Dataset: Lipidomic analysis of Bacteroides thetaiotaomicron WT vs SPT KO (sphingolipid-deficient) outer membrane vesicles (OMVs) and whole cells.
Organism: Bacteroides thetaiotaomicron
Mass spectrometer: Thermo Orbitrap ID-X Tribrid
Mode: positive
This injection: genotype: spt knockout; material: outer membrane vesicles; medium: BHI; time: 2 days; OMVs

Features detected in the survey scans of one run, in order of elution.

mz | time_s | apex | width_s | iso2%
883.963 | 214 | 2.6e5 | 2 | -
298.178 | 214 | 1.2e5 | 3 | -
242.211 | 214 | 8.9e4 | 2 | -
307.100 | 214 | 7.1e4 | 4 | -
898.940 | 214 | 7.0e4 | 2 | -
580.646 | 214 | 7.0e4 | 2 | -
255.159 | 214 | 6.8e4 | 3 | -
315.178 | 214 | 6.2e4 | 4 | -
399.236 | 214 | 5.8e4 | 2 | -
901.948 | 214 | 5.7e4 | 2 | -
436.233 | 214 | 5.2e4 | 2 | -
316.953 | 214 | 4.8e4 | 101 | -
404.337 | 214 | 2.0e5 | 2 | -
312.290 | 214 | 1.4e5 | 2 | -
441.189 | 214 | 9.5e4 | 2 | -
632.422 | 214 | 7.7e4 | 3 | -
385.218 | 214 | 6.9e4 | 3 | -
676.448 | 214 | 6.2e4 | 2 | -
487.288 | 214 | 5.3e4 | 3 | -
765.365 | 215 | 1.1e5 | 2 | -
372.244 | 215 | 7.8e4 | 2 | -
467.225 | 215 | 5.2e4 | 2 | -
453.189 | 215 | 5.1e4 | 3 | -
480.259 | 215 | 4.9e4 | 3 | -
652.318 | 215 | 2.8e5 | 2 | -
297.076 | 215 | 1.4e5 | 2 | -
882.433 | 215 | 2.4e5 | 2 | 12
602.411 | 215 | 1.5e5 | 3 | -
287.185 | 216 | 1.7e5 | 4 | -
646.437 | 216 | 1.7e5 | 3 | -
374.327 | 216 | 1.4e5 | 2 | -
580.297 | 216 | 8.1e4 | 2 | -
252.193 | 216 | 6.7e4 | 2 | -
570.385 | 216 | 4.8e4 | 4 | -
427.209 | 216 | 3.3e5 | 2 | -
451.230 | 216 | 2.5e5 | 2 | -
426.306 | 216 | 2.2e5 | 3 | -
309.167 | 216 | 2.1e5 | 3 | -
294.204 | 216 | 1.5e5 | 2 | -
429.248 | 216 | 1.5e5 | 2 | -
690.464 | 216 | 8.8e4 | 2 | -
223.133 | 216 | 8.6e4 | 4 | -
300.157 | 216 | 7.3e4 | 2 | -
342.300 | 216 | 7.1e4 | 3 | -
411.238 | 216 | 6.0e4 | 2 | -
262.178 | 216 | 5.6e4 | 2 | -
398.311 | 216 | 5.1e4 | 5 | -
298.199 | 216 | 5.1e4 | 2 | -
409.280 | 216 | 4.9e4 | 3 | -
354.212 | 217 | 9.9e4 | 3 | -
534.255 | 217 | 8.4e4 | 2 | -
371.239 | 217 | 7.2e4 | 3 | -
311.185 | 217 | 6.8e4 | 2 | -
237.233 | 217 | 6.0e4 | 2 | -
233.154 | 217 | 5.8e4 | 2 | -
427.230 | 217 | 4.9e4 | 4 | -
614.411 | 217 | 4.8e4 | 4 | -
529.262 | 217 | 2.0e5 | 4 | -
449.253 | 217 | 5.6e4 | 2 | -
241.086 | 217 | 6.9e4 | 4 | -
471.235 | 217 | 6.0e4 | 2 | -
243.084 | 217 | 5.9e4 | 4 | -
449.215 | 217 | 5.8e4 | 2 | -
582.385 | 217 | 5.4e4 | 2 | -
514.359 | 218 | 1.6e5 | 3 | -
243.099 | 218 | 9.5e4 | 2 | -
272.258 | 218 | 8.8e4 | 3 | -
401.241 | 218 | 8.3e4 | 2 | -
317.136 | 218 | 7.1e4 | 2 | -
379.195 | 218 | 6.6e4 | 2 | -
626.411 | 218 | 6.3e4 | 2 | -
225.196 | 218 | 5.1e4 | 3 | -
453.168 | 218 | 4.8e4 | 2 | -
609.387 | 218 | 3.0e5 | 2 | -
233.190 | 218 | 2.5e5 | 2 | 110
332.162 | 218 | 2.1e5 | 3 | -
260.258 | 218 | 1.4e5 | 2 | -
257.222 | 218 | 1.1e5 | 3 | -
493.280 | 218 | 6.9e4 | 2 | -
277.143 | 218 | 6.5e4 | 2 | -
815.331 | 219 | 1.6e5 | 2 | -
293.232 | 219 | 7.4e4 | 3 | -
508.275 | 219 | 5.9e4 | 2 | -
435.235 | 219 | 5.7e4 | 2 | -
524.307 | 219 | 5.3e4 | 4 | -
738.355 | 219 | 2.7e5 | 2 | 10
242.175 | 219 | 1.8e5 | 5 | -
554.332 | 219 | 1.4e5 | 2 | -
354.285 | 219 | 5.9e4 | 6 | -
249.110 | 219 | 4.9e4 | 2 | -
295.227 | 219 | 1.3e5 | 3 | -
598.359 | 219 | 8.7e4 | 2 | -
237.233 | 219 | 7.3e4 | 2 | -
465.342 | 219 | 5.2e4 | 2 | -
267.195 | 219 | 5.2e4 | 4 | -
264.157 | 219 | 5.0e4 | 4 | -
348.990 | 220 | 1.6e5 | 2 | -
353.230 | 220 | 1.6e5 | 3 | -
666.333 | 220 | 1.1e5 | 2 | -
254.994 | 220 | 7.5e4 | 2 | -
245.201 | 220 | 6.5e4 | 2 | -
352.984 | 220 | 5.2e4 | 2 | -
350.987 | 220 | 1.6e5 | 2 | -
325.212 | 220 | 1.1e5 | 2 | -
259.173 | 220 | 8.7e4 | 2 | -
381.311 | 220 | 5.4e4 | 2 | -
277.183 | 220 | 5.3e4 | 2 | -
365.205 | 220 | 4.7e4 | 2 | -
437.193 | 221 | 3.2e5 | 2 | -
263.056 | 221 | 2.1e5 | 2 | -
223.064 | 221 | 2.0e5 | 2 | -
558.283 | 221 | 1.7e5 | 2 | -
432.238 | 221 | 1.2e5 | 2 | -
418.353 | 221 | 6.9e4 | 4 | -
281.138 | 221 | 6.7e4 | 2 | -
240.196 | 221 | 6.2e4 | 2 | -
436.363 | 221 | 5.6e4 | 2 | -
257.033 | 221 | 5.2e4 | 2 | -
333.167 | 221 | 2.5e5 | 2 | -
279.217 | 221 | 1.7e5 | 3 | -
620.291 | 221 | 1.0e5 | 2 | -
358.332 | 221 | 7.8e4 | 2 | -
332.183 | 221 | 7.1e4 | 4 | -
326.305 | 221 | 6.2e4 | 2 | -
328.212 | 221 | 5.4e4 | 2 | -
344.316 | 221 | 2.4e5 | 3 | -
296.220 | 221 | 1.9e5 | 2 | -
295.274 | 221 | 6.1e4 | 2 | -
337.105 | 222 | 1.7e5 | 2 | -
901.368 | 222 | 1.4e5 | 2 | -
242.211 | 222 | 9.2e4 | 3 | -
557.257 | 222 | 2.1e5 | 3 | -
309.204 | 222 | 1.5e5 | 2 | -
346.332 | 222 | 1.1e5 | 3 | -
552.302 | 222 | 9.5e4 | 3 | -
824.392 | 223 | 3.0e5 | 2 | 10
467.204 | 223 | 1.2e5 | 2 | -
269.172 | 223 | 1.0e5 | 2 | -
371.241 | 223 | 1.0e5 | 2 | -
262.123 | 223 | 8.0e4 | 2 | -
225.091 | 223 | 8.0e4 | 2 | -
594.312 | 223 | 7.9e4 | 2 | -
377.173 | 223 | 7.7e4 | 2 | -
502.193 | 223 | 6.1e4 | 3 | -
450.270 | 223 | 1.3e5 | 2 | -
337.180 | 223 | 1.1e5 | 2 | -
752.370 | 223 | 1.1e5 | 2 | -
236.201 | 223 | 8.4e4 | 2 | -
254.211 | 223 | 8.2e4 | 4 | -
455.225 | 224 | 1.0e5 | 2 | -
453.188 | 224 | 2.5e5 | 3 | -
484.348 | 224 | 2.4e5 | 3 | -
299.162 | 224 | 2.3e5 | 2 | -
401.125 | 224 | 2.1e5 | 2 | -
286.274 | 224 | 1.8e5 | 2 | -
365.163 | 224 | 1.6e5 | 2 | -
680.349 | 224 | 1.3e5 | 2 | -
237.185 | 224 | 1.1e5 | 3 | -
305.121 | 224 | 1.1e5 | 3 | -
545.099 | 224 | 9.2e4 | 2 | -
370.332 | 225 | 3.2e5 | 2 | -
277.107 | 225 | 3.0e5 | 2 | -
279.123 | 225 | 2.5e5 | 2 | -
572.401 | 225 | 2.4e5 | 2 | -
987.405 | 225 | 2.2e5 | 2 | -
302.938 | 225 | 1.8e5 | 2 | -
706.328 | 225 | 1.8e5 | 2 | -
514.317 | 225 | 1.7e5 | 2 | -
502.280 | 225 | 1.6e5 | 2 | -
496.898 | 225 | 1.4e5 | 2 | -
364.908 | 225 | 1.3e5 | 2 | -
544.364 | 225 | 1.2e5 | 2 | -
432.896 | 225 | 1.2e5 | 2 | -
456.353 | 225 | 1.1e5 | 2 | -
412.328 | 225 | 1.1e5 | 2 | -
515.320 | 225 | 1.0e5 | 2 | -
257.099 | 225 | 8.9e4 | 2 | -
265.180 | 225 | 8.0e4 | 2 | -
273.206 | 225 | 2.2e5 | 2 | -
429.281 | 225 | 1.3e5 | 2 | -
288.922 | 225 | 1.2e5 | 3 | -
443.264 | 225 | 9.9e4 | 4 | -
263.201 | 225 | 8.9e4 | 2 | -
392.940 | 225 | 8.5e4 | 3 | -
227.162 | 225 | 8.0e4 | 2 | -
251.201 | 225 | 7.8e4 | 2 | -
454.851 | 225 | 7.6e4 | 2 | -
471.841 | 225 | 7.1e4 | 3 | -
638.302 | 225 | 7.1e4 | 4 | -
241.180 | 225 | 7.1e4 | 3 | -
298.274 | 225 | 6.8e4 | 3 | -
484.856 | 225 | 6.7e4 | 3 | -
520.332 | 225 | 6.6e4 | 3 | -
236.072 | 225 | 6.1e4 | 4 | -
256.965 | 225 | 5.5e4 | 9 | -
318.300 | 225 | 2.7e5 | 2 | -
910.428 | 225 | 2.0e5 | 2 | -
259.190 | 225 | 8.9e4 | 2 | -
585.252 | 226 | 1.6e5 | 2 | -
451.165 | 226 | 6.9e4 | 2 | -
